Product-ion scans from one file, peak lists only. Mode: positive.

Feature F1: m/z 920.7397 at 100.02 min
90.9799:7 100.1066:7 134.0044:12 156.9856:8 226.9343:7 229.9205:16 238.9070:7 258.2747:6 259.1448:16 297.2772:11 444.8659:9 618.5060:6 624.5130:6 638.4930:5 648.8931:5 729.0067:6 861.6403:9 920.7389:999

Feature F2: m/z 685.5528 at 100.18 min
45.0150:11 55.0538:15 124.1187:6 134.0840:5 221.0772:5 263.9241:17 299.1953:7 317.2068:84 352.2160:6 355.0660:7 429.0908:5 430.0857:24 431.0828:12 638.9136:7 685.5509:999

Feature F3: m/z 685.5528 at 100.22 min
101.0600:24 140.0668:26 202.0048:7 265.1591:13 299.2010:5 317.2039:67 356.0715:8 412.3490:13 430.0905:26 431.0769:14 468.1032:10 503.0786:6 512.2565:13 548.2877:9 558.9847:11 617.9518:8 651.4243:15 685.5505:999

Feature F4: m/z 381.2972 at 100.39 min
59.0395:197 95.0876:280 173.0063:203 176.9245:408 209.0548:47 210.0523:90 230.8001:412 268.9521:222 291.8895:226 317.1348:194 336.3178:358 336.3718:19 337.1221:415 338.2592:81 349.0432:430 349.1282:179 349.2005:161 381.2939:999

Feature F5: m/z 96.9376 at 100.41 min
54.9375:438 55.0534:999 55.0763:53 55.9443:163 68.9814:34 82.0494:486

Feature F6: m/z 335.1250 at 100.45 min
64.9774:84 89.0602:293 89.1084:11 170.8644:115 181.0450:223 185.8334:36 193.1303:63 214.9175:127 228.1446:287 228.2033:18 228.9762:42 290.9637:40 303.2319:80 317.2087:100 335.1239:999

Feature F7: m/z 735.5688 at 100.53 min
60.0547:45 74.0964:170 319.2644:27 349.2126:45 367.2197:81 368.2267:7 439.3768:22 463.8816:12 519.4288:91 519.4924:12 540.8809:17 541.8731:7 547.4650:7 576.4995:28 637.3932:7 664.4068:12 700.6103:9 735.5673:999

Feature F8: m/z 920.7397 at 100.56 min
57.0687:8 319.2189:10 335.1681:5 430.9091:6 503.3000:6 637.4845:8 639.4899:11 688.9517:11 901.0654:10 920.7373:999

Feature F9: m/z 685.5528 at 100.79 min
57.0696:9 60.0560:7 125.9103:12 226.9488:9 299.1956:13 317.2066:108 318.2120:6 369.3443:10 386.9885:11 441.2126:7 617.7250:8 685.5522:999

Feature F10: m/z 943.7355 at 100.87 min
46.0653:21 103.9956:7 226.9494:10 227.1413:8 257.0921:14 286.9846:10 328.1777:11 343.2271:10 369.2373:13 623.4997:22 671.8499:7 711.5663:12 740.8650:7 776.7933:19 842.0035:8 929.2682:16 937.9915:34 943.7324:999

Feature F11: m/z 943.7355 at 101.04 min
225.0378:5 255.0939:6 361.1673:14 497.1544:5 545.4691:8 663.4847:5 683.2134:5 687.4846:10 864.4366:9 866.1339:5 878.5876:12 943.7342:999

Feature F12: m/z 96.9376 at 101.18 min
41.0377:105 56.0505:264 68.9827:487 69.0053:20 80.0479:999 80.0843:55

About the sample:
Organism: Homo sapiens
MS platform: 6545 Q-TOF LC/MS
Dataset: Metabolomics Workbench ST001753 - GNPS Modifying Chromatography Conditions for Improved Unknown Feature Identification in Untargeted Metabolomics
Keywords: GNPS
